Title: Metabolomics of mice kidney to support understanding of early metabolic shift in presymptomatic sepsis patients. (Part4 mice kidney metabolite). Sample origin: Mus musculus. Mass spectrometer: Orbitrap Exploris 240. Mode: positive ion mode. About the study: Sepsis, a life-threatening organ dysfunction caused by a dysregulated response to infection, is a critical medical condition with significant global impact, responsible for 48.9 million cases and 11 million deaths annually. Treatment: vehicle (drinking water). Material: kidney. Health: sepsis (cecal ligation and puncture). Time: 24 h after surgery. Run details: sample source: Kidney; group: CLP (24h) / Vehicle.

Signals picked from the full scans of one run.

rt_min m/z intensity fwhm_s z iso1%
6.30 707.715 1.4e6 3 3 97
6.30 500.585 1.4e6 3 3 72
6.30 332.182 1.4e6 3 1 14
6.30 386.757 1.3e6 3 - -
6.30 570.804 1.2e6 3 2 55
6.30 495.756 1.2e6 3 - -
6.30 641.311 1.1e6 3 3 97
6.30 797.934 1.0e6 5 2 81
6.30 688.364 9.6e5 3 2 73
6.30 358.208 8.6e5 3 - -
6.30 370.743 8.6e5 3 - -
6.30 750.373 6.9e5 3 2 103
6.30 346.714 6.6e5 3 - -
6.30 354.164 5.6e5 3 - -
6.30 293.150 4.8e5 4 - -
6.30 550.296 4.2e5 5 - -
6.30 227.175 4.1e5 4 - -
6.31 213.160 2.1e6 3 - -
6.31 539.302 2.0e6 3 3 82
6.31 722.407 1.8e6 3 2 70
6.31 441.788 1.6e6 4 2 55
6.31 324.190 1.5e6 3 - -
6.31 527.355 1.4e6 4 - -
6.31 743.456 1.3e6 3 3 129
6.31 610.347 1.2e6 3 2 71
6.31 731.881 8.8e5 3 - -
6.31 409.208 7.9e5 3 - -
6.31 808.451 7.5e5 3 2 70
6.31 509.297 6.5e5 3 - -
6.31 520.964 6.1e5 3 3 103
6.31 566.336 5.5e5 3 - -
6.32 554.312 2.3e6 3 3 104
6.32 368.229 2.0e6 3 - -
6.32 687.033 1.7e6 3 3 97
6.32 532.371 1.7e6 3 - -
6.32 359.265 1.6e6 3 - -
6.32 497.297 1.6e6 3 - -
6.32 300.192 1.4e6 5 1 17
6.32 642.315 1.3e6 3 2 50
6.32 264.181 1.2e6 3 - -
6.32 830.965 1.1e6 3 2 67
6.32 132.102 9.0e5 4 - -
6.32 250.681 8.9e5 4 - -
6.32 330.143 8.8e5 3 - -
6.32 547.300 8.6e5 3 - -
6.32 239.137 8.0e5 3 - -
6.32 289.116 7.4e5 3 - -
6.32 491.244 6.4e5 3 - -
6.32 269.126 6.0e5 3 - -
6.32 185.165 5.9e5 3 - -
6.32 232.168 5.7e5 3 - -
6.32 726.730 5.4e5 3 3 132
6.32 624.016 4.3e5 3 3 142
6.32 474.329 3.6e5 4 - -
6.32 834.927 3.6e5 3 - -
6.34 673.039 2.1e6 3 3 97
6.34 612.845 1.2e6 3 - -
6.34 389.239 1.0e6 3 - -
6.34 596.788 7.4e5 3 2 74
6.34 606.790 6.9e5 3 2 66
6.34 751.381 6.2e5 6 2 56
6.34 659.613 4.7e5 3 - -
6.34 834.678 4.4e5 3 - -
6.34 472.349 4.0e5 4 - -
6.34 322.175 3.6e5 3 - -
6.35 259.105 2.4e6 3 - -
6.35 689.407 2.0e6 3 2 78
6.35 130.159 1.8e6 3 - -
6.35 689.325 1.4e6 3 - -
6.35 898.833 1.4e6 3 - -
6.35 353.722 1.4e6 3 2 28
6.35 593.780 1.4e6 3 2 60
6.35 898.632 1.4e6 3 - -
6.35 458.309 1.1e6 3 - -
6.35 898.431 1.1e6 3 - -
6.35 387.272 1.0e6 4 - -
6.35 899.032 9.9e5 3 - -
6.35 332.218 8.9e5 3 - -
6.35 671.383 8.3e5 2 - -
6.35 838.786 6.8e5 3 3 159
6.35 354.201 4.1e5 5 - -
6.36 726.894 2.4e6 3 2 87
6.36 292.129 1.4e6 3 - -
6.36 685.425 1.3e6 3 - -
6.36 372.214 1.2e6 3 - -
6.36 187.108 1.2e6 3 - -
6.36 407.767 1.1e6 2 - -
6.36 343.216 9.4e5 3 - -
6.36 452.562 8.6e5 3 - -
6.36 821.446 8.2e5 3 2 97
6.36 503.324 7.6e5 3 - -
6.36 731.728 6.7e5 2 - -
6.36 737.885 6.6e5 2 2 75
6.36 547.966 5.8e5 3 3 64
6.36 842.433 5.4e5 3 - -
6.36 330.202 5.1e5 4 - -
6.36 609.327 4.4e5 3 - -
6.36 433.209 4.2e5 4 - -
6.36 393.213 3.6e5 3 - -
6.36 531.316 3.5e5 6 - -
6.36 549.300 3.3e5 3 - -
6.37 627.340 2.3e6 3 2 113
6.37 590.334 2.1e6 3 3 102
6.37 327.201 2.0e6 3 - -
6.37 452.255 1.4e6 3 2 37
6.37 620.375 1.4e6 3 - -
6.37 435.264 1.3e6 3 - -
6.37 707.894 1.3e6 3 2 86
6.37 474.293 1.3e6 3 - -
6.37 401.240 1.2e6 3 - -
6.37 447.270 1.0e6 3 - -
6.37 472.265 1.0e6 3 - -
6.37 561.958 1.0e6 3 3 99
6.37 613.700 9.6e5 3 - -
6.37 836.452 9.3e5 3 3 98
6.37 436.237 8.8e5 3 - -
6.37 592.314 8.7e5 2 3 73
6.37 807.415 8.2e5 3 - -
6.37 473.203 8.0e5 2 - -
6.37 881.521 7.9e5 3 - -
6.37 564.986 7.2e5 3 - -
6.37 597.783 6.9e5 3 - -
6.37 395.727 6.2e5 4 2 60
6.37 490.282 5.8e5 4 - -
6.37 584.338 5.5e5 3 - -
6.37 497.235 5.4e5 3 - -
6.37 855.219 5.3e5 3 - -
6.37 423.223 4.7e5 4 - -
6.37 591.335 4.4e5 5 - -
6.37 550.315 4.3e5 3 - -
6.37 521.596 4.2e5 3 - -
6.37 430.303 3.8e5 3 - -
6.37 790.447 3.8e5 3 - -
6.37 345.213 3.7e5 5 - -
6.38 617.137 2.2e6 2 2 100
6.38 287.137 1.8e6 3 - -
6.38 507.267 1.8e6 3 2 53
6.38 333.156 1.5e6 3 - -
6.38 604.346 1.5e6 3 - -
6.38 654.786 1.4e6 3 2 50
6.38 319.140 1.4e6 3 - -
6.38 822.848 1.4e6 3 - -
6.38 482.741 1.3e6 3 2 52
6.38 387.224 1.2e6 3 - -
6.38 424.482 1.1e6 3 - -
6.38 272.186 1.1e6 4 - -
6.38 823.182 9.6e5 2 - -
6.38 847.453 9.5e5 3 2 100
6.38 424.231 9.5e5 3 - -
6.38 373.245 7.8e5 3 - -
6.38 375.224 7.7e5 3 - -
6.38 522.291 7.2e5 4 3 99
6.38 346.180 7.2e5 3 - -
6.38 536.804 6.8e5 3 - -
6.38 261.127 6.5e5 3 - -
6.38 645.351 6.4e5 4 - -
6.38 595.006 5.8e5 3 - -
6.38 397.205 4.6e5 4 - -
6.38 261.144 4.5e5 3 - -
6.38 253.164 4.2e5 3 - -
6.38 691.705 3.7e5 7 - -
6.38 720.070 3.4e5 3 - -
6.39 628.358 1.0e6 3 3 122
6.39 659.720 9.3e5 3 - -
6.39 388.185 7.7e5 3 - -
6.39 432.253 6.5e5 3 - -
6.39 393.747 6.2e5 3 - -
6.39 531.801 5.7e5 3 - -
6.39 428.287 5.0e5 3 - -
6.39 318.202 4.5e5 6 - -
6.39 569.657 4.0e5 3 - -
6.39 660.343 3.9e5 3 - -
6.39 603.642 3.8e5 3 - -
6.39 247.144 3.6e5 3 - -
6.39 562.317 3.4e5 3 - -
6.39 449.287 3.4e5 3 - -
6.39 417.234 3.3e5 9 - -
6.40 532.778 2.2e6 3 2 49
6.40 486.779 1.6e6 3 - -
6.40 384.887 1.5e6 3 3 63
6.40 757.436 1.5e6 3 - -
6.40 484.723 1.1e6 3 2 46
6.40 634.315 1.1e6 3 3 113
6.40 421.282 7.1e5 3 - -
6.40 562.269 5.0e5 3 - -
6.40 501.303 4.7e5 3 - -
6.40 295.129 3.9e5 3 - -
6.40 442.765 3.8e5 3 - -
6.40 433.229 3.8e5 3 - -
6.41 620.641 2.2e6 3 2 89
6.41 621.288 1.7e6 3 - -
6.41 609.039 8.5e5 3 3 114
6.41 675.026 6.9e5 3 3 105
6.41 627.321 6.9e5 4 3 113
6.41 567.818 5.2e5 3 - -
6.42 306.145 2.2e6 3 - -
6.42 324.189 1.9e6 5 1 18
6.42 701.420 1.5e6 3 1 56
6.42 485.810 1.4e6 3 - -
6.42 469.811 1.3e6 3 - -
